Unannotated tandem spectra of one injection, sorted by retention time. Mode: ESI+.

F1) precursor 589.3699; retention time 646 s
587.5510 11
523.3926 4
522.3848 36
521.3809 100
433.3320 5
412.3505 4
411.3479 14
377.2637 3
321.2026 4
271.1929 3

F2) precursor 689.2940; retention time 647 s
547.4687 3
523.3853 6
522.3850 26
521.3817 100
433.3290 5
411.3464 11
383.3160 3
293.1706 4
271.1888 5
265.1388 3

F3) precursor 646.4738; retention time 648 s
646.4729 100
643.4513 12
559.4319 16
558.4264 9
557.4152 28
535.4371 7
531.3953 7
529.3847 18
522.3879 11
521.3813 28
507.3993 10
474.3275 9
473.3275 12
447.3048 9
446.3003 6
445.2893 17
328.2540 10
327.2536 34
321.2363 11
320.2276 15
319.2253 69
261.1480 5

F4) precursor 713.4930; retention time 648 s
713.4951 100
625.4474 5
548.3990 26
547.3942 61
521.3812 5
458.2590 6
457.2543 5
332.1886 8
331.1872 28
239.2379 4
215.9988 14
173.9879 24

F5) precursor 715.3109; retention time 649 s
713.4941 36
626.4400 4
625.4435 5
577.5172 3
549.3971 9
548.4006 34
547.3970 100
457.2623 4
437.3641 6
411.3442 3
409.3311 5
332.1884 3
331.1888 18
265.1416 4
243.1545 5
215.9980 6
195.0880 3
173.9880 9
99.0814 3
87.9769 3

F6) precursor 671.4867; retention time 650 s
671.4823 100
669.4619 13
583.4338 9
561.4495 5
548.4028 5
547.4019 19
533.4237 8
522.4016 5
521.3868 18
507.3986 5
445.2932 6
319.2259 14
265.1830 5
184.0731 69
173.0749 9

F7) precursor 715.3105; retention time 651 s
713.4976 5
549.4059 8
548.3996 40
547.3978 100
498.2864 3
497.2775 9
459.3432 4
437.3617 5
431.3128 3
409.3313 4
243.1564 7

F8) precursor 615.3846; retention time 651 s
549.4034 7
548.4013 40
547.3976 100
531.3970 6
459.3523 7
437.3633 14
431.3132 5
409.3282 4
297.2027 4
293.2113 6
265.1376 7

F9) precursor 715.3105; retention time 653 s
713.4965 11
577.5198 4
573.4133 11
549.4012 10
548.3997 41
547.3972 100
459.3454 7
438.3672 5
437.3605 10
433.3237 4
409.3315 6
265.1413 6
243.1582 6
195.0847 4

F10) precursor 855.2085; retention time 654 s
855.2076 100
716.5782 2
715.5910 4
690.5752 3
689.5708 7
573.4122 3
548.4048 2
373.0984 3
372.0951 2
361.0250 2
360.0221 2
359.0259 2
357.0676 4
356.0709 4
355.0740 5
301.0593 2
300.0551 3
299.0573 3
287.0110 2
283.0462 2
225.0393 2
223.0634 4

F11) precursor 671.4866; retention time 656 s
671.4864 100
669.4676 5
600.4257 6
584.4384 5
535.3951 5
534.4174 5
533.4222 9
355.2839 5
319.2251 7
317.2115 17
291.1947 8
265.1746 5
184.0725 32

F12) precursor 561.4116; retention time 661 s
561.4147 100
559.5118 21
559.4294 10
559.3789 5
451.3783 11
445.3287 4
423.3503 5
395.3105 6
293.1666 8
279.1575 6
257.1722 8

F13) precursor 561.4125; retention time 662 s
561.4131 100
559.5172 44
473.3535 6
452.3875 5
451.3757 17
409.3302 7
271.1948 6
257.1717 13

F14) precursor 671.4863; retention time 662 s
671.4853 100
669.4944 3
630.3814 8
629.3723 22
585.4455 4
583.4377 7
443.2727 5
415.2487 4
355.2813 3
318.2104 4
317.2085 11
291.1927 4
289.1781 4
184.0750 4

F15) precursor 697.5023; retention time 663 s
697.5033 100
695.4905 8
561.4147 8
515.4614 5
417.2661 6
317.2090 8
293.2111 9

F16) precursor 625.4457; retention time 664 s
623.0327 25
622.0289 100
558.0149 4
541.0063 3
540.0038 13
477.9890 5
393.9724 4

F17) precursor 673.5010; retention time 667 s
673.5015 100
671.4867 24
586.4531 4
585.4509 5
583.4387 3
558.4200 2
557.4243 3
550.4153 3
549.4133 7
529.3858 2
473.3292 2
447.3098 2
419.2775 3
377.2700 2
355.2844 4
321.2407 3
320.2294 3
319.2231 7
293.2077 5
289.1860 2
275.1980 2
184.0744 7

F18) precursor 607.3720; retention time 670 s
605.4014 6
551.4085 8
550.4133 26
549.4116 100
433.3339 9
327.2553 6
82.9454 12
80.9467 19

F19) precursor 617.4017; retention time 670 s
615.5777 4
558.0142 7
551.4175 5
550.4149 32
549.4132 100
540.0031 15
477.9899 6
475.9881 5
455.9901 5
433.3319 6
413.9737 3
411.3505 11
393.9743 7
355.2850 3
321.2009 4
299.2224 8

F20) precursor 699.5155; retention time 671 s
699.5151 100
697.5016 19
696.5046 3
646.3779 3
645.3659 11
613.4719 3
612.4705 7
611.4652 8
575.4267 3
550.4151 7
549.4135 25
429.2923 3
419.2762 10
411.3512 3
407.3206 3
319.2232 5
294.2110 4
293.2084 13
289.1803 3
173.0790 9
170.0289 3
95.0864 3

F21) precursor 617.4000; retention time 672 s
558.0106 7
551.4163 8
550.4153 44
549.4130 100
540.0087 17
477.9916 6
475.9981 5
462.3721 5
461.3559 7
455.9826 4
439.3747 14
415.9711 3
377.2701 5
355.2830 6
327.2531 4
299.2190 9
271.1934 3
211.2053 4

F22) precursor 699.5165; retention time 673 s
699.5186 100
697.5081 15
696.4928 4
647.3782 4
646.3715 15
645.3660 58
613.4840 4
612.4633 4
611.4564 5
550.4134 11
549.4118 41
419.2757 13
407.3105 4
319.2181 5
294.2101 4
293.2072 11
173.0765 11

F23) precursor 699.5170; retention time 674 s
699.5168 100
697.5015 8
647.3872 5
646.3746 14
645.3680 50
611.4601 6
589.4822 4
575.4250 5
550.4265 6
549.4144 22
381.2991 4
319.2229 9
293.2093 5
173.0743 7

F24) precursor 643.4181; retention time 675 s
577.4366 8
576.4312 43
575.4291 100
559.4305 3
487.3815 4
465.3943 12
437.3625 4
431.3180 4
293.1714 7
271.1881 6

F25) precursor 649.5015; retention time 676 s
649.5015 54
647.4863 100
563.4681 3
561.4471 5
559.4266 8
421.2928 3
419.2776 9
377.2690 6
356.2881 4
355.2851 13
295.2202 6
293.2094 9
265.1780 3

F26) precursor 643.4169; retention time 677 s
577.4378 8
576.4315 42
575.4290 100
559.4384 8
487.3801 10
466.3966 6
465.3900 11
431.3120 4
419.2768 5
409.3287 5
381.2910 3
355.2867 3
293.2042 14
293.1760 8
271.1866 9
265.1769 3

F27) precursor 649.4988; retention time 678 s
649.4978 15
647.4869 100
560.4388 6
559.4337 10
419.2773 9
355.2831 6
293.2078 16

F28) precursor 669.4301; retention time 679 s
603.4521 12
602.4454 39
601.4437 100
585.4479 16
563.4764 5
491.4124 6
445.2920 6
430.2962 4
355.2805 11
320.2244 4
319.2244 23
311.2903 7
299.2218 8
291.1940 11

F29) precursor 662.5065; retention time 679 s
662.5078 100
660.5222 21
659.5231 40
602.4550 23
601.4429 37
576.4337 6
575.4645 8
574.4479 7
573.4500 22
535.4357 12
495.2608 7
433.2868 9
419.2768 11
405.2629 8
383.3152 9
369.2967 12
321.2400 9
293.2045 19
279.1905 19
80.9484 13

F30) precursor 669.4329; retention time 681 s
603.4499 19
602.4485 36
601.4440 100
585.4499 31
535.4319 35
513.3919 10
491.4109 10
445.2957 7
417.2638 16
383.3008 8
355.2881 9
319.2262 13
311.3003 10
291.1912 38

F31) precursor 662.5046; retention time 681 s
662.5070 100
660.5270 42
659.5255 55
602.4487 9
601.4417 26
575.4575 10
574.4551 13
573.4507 21
536.4377 16
535.4323 32
439.2042 7
435.3079 7
419.2770 11
405.2536 10
369.2975 14
321.2415 14
293.2075 27
279.1931 30

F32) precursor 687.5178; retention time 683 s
687.5174 100
685.5052 5
685.4367 39
629.3685 3
627.4573 5
621.4582 4
600.4634 3
599.4625 11
563.4316 4
562.4526 10
561.4515 12
445.2950 4
409.3256 4
321.2344 3
319.2273 5
293.2079 4
280.1990 3
279.1927 7

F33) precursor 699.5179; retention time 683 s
699.5179 100
697.4992 2
613.4717 2
612.4689 4
611.4672 8
585.4597 2
583.4307 3
564.4271 2
563.4333 3
562.4588 2
561.4484 7
471.3098 2
443.2765 2
419.2839 2
417.2623 5
409.3349 3
383.3175 2
319.2234 4
317.2075 9
293.2085 6
292.1965 3
291.1936 12

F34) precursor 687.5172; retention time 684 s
687.5177 100
685.4354 27
628.4590 10
627.4581 20
621.4756 4
600.4720 4
599.4628 5
563.4230 10
561.4534 9
405.2619 5
383.3225 3
369.3056 4
319.2273 10
279.1902 6

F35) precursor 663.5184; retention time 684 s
663.5152 40
661.5042 100
660.5222 6
574.4540 4
573.4493 10
406.2672 4
405.2639 4
383.3123 4
369.3008 4
321.2385 6
312.2961 4
311.2962 4
293.2038 11
279.1927 6

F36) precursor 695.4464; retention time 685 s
628.4631 57
627.4576 100
611.4598 30
563.4139 10
561.4578 12
518.4150 9
517.4231 11
443.2794 33
417.2543 9
383.3211 11
327.2550 10
318.2102 11
317.2089 67
293.2076 12
291.1877 20
277.2144 13

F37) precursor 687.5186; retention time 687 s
687.5204 100
685.5032 6
685.4359 17
628.4675 3
627.4612 12
622.4798 9
621.4684 22
601.4756 5
600.4642 7
599.4683 12
563.4292 16
445.2901 6
405.2534 3
369.3006 7
320.2323 4
319.2251 12
279.1905 5

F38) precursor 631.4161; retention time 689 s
629.5630 11
628.4637 12
565.4362 12
564.4313 36
563.4275 100
561.4429 5
475.3748 7
453.3932 15
300.2202 5

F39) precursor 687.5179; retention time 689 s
687.5155 100
685.4939 4
685.4324 18
627.4666 4
601.4769 5
600.4637 6
599.4592 3
564.4285 4
563.4297 15
445.2949 5
319.2250 18
309.2051 6

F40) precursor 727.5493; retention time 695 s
727.5505 100
725.5338 30
685.4387 7
637.4801 4
577.4451 5
447.3066 10
321.2431 3
319.2334 3
317.2100 4
293.2068 5

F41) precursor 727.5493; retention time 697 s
727.5496 100
725.5353 16
685.4421 3
640.5049 2
639.4953 4
637.4903 1
611.4695 2
579.4425 1
578.4476 4
577.4429 20
457.3307 1
448.3062 2
447.3098 6
443.2745 2
409.3313 1
407.3192 3
405.2927 2
322.2365 2
321.2395 12
319.2174 2
317.2082 1
173.0817 1

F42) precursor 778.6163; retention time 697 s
778.6177 100
775.6002 2
577.4431 3
264.2658 4
226.9504 3
158.9616 5
101.0674 2

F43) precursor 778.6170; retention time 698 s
778.6176 100
577.4424 5
236.2394 2
226.9491 5
158.9629 7
101.0716 4
90.9757 5

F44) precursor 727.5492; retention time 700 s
727.5497 88
725.5316 15
687.4460 13
686.4415 42
685.4377 100
639.4935 6
578.4496 10
577.4451 28
445.2890 3
321.2380 3
320.2285 3
319.2274 9
173.0792 4

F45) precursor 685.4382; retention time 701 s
685.4371 100
381.2988 1

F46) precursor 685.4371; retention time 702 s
685.4375 100

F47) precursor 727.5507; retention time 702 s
727.5499 42
687.4448 12
686.4397 41
685.4366 100
639.4963 3
577.4438 4
445.2916 4
319.2225 6

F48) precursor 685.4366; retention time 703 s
685.4368 100

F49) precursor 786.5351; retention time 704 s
664.4592 4
663.4534 10
608.3981 5
607.3934 14
552.3380 5
551.3292 13
495.2694 6
264.2637 4
125.0826 26
124.0866 100
123.0923 17
122.0962 4

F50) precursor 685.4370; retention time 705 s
685.4371 100

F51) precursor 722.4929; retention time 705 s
686.4421 29
685.4376 100
664.4613 4
663.4544 11
608.3917 5
607.3891 14
552.3372 5
551.3285 17
496.2690 3
495.2691 10

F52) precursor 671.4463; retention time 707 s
605.4651 7
604.4647 41
603.4601 100
587.4549 4
515.4067 6
493.4365 5
419.2776 4
409.3298 3
321.2018 6
299.2195 7
293.2043 4

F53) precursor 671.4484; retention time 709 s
605.4635 9
604.4630 48
603.4597 100
587.4639 8
515.4042 3
493.4250 8
419.2771 5
409.3273 3
383.3152 4
321.2044 3
299.2209 5
293.2064 17

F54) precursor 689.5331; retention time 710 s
689.5322 100
687.4517 6
687.1340 4
686.7979 4
686.4429 22
629.4736 12
603.4637 4
602.4879 2
601.4813 6
405.2635 2
323.2568 2
321.2394 6
293.2080 4
279.1893 4

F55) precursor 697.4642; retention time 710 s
631.4828 8
630.4785 49
629.4756 100
613.4753 25
591.4901 4
563.4621 5
541.4298 4
519.4403 6
445.2925 6
419.2726 6
409.3333 12
407.3166 5
397.2903 4
383.3170 8
349.2336 5
327.2527 8
320.2243 4
319.2251 18
293.2090 22
291.1933 6

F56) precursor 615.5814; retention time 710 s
615.5814 100
615.4615 2

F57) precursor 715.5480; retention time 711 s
715.5491 100
713.5347 11
655.5050 5
650.5000 6
649.5040 19
629.4897 7
627.5022 5
590.4808 5
589.4819 9
409.3296 4
321.2369 8
319.2262 5
307.2245 4

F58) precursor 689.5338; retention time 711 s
689.5346 100
687.8140 2
687.4443 9
687.1279 2
686.8025 3
686.4398 16
685.4376 3
630.4724 4
629.4683 7
603.4858 2
602.4866 4
601.4800 7
563.4704 3
448.3110 2
447.3073 5
419.2714 3
370.3067 2
369.2933 2
321.2375 6
293.2101 5
279.1891 2
80.9471 2

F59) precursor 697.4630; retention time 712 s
631.4801 7
630.4784 47
629.4742 100
614.4849 8
613.4843 16
563.4637 14
541.4218 6
519.4406 5
445.2918 6
419.2694 8
417.2578 6
411.3521 5
409.3312 5
327.2475 10
319.2234 16
293.2073 10
291.1931 11
137.1288 5
123.1159 5

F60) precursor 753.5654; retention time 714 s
753.5654 100
751.5965 3
751.5419 4
750.5988 5
637.4818 7
615.4946 4
603.4572 3
475.3379 3
471.3065 8
319.2243 5
318.2169 3
317.2079 13
215.9972 11
173.9872 14

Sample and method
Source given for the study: food metagenome
MS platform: maXis
Study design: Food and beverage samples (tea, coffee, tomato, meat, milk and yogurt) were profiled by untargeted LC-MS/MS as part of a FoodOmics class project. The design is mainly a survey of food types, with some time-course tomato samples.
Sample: material: cow milk; method: C18 reversed-phase UHPLC, maXis Impact, positive mode; extract: ethanol
Project: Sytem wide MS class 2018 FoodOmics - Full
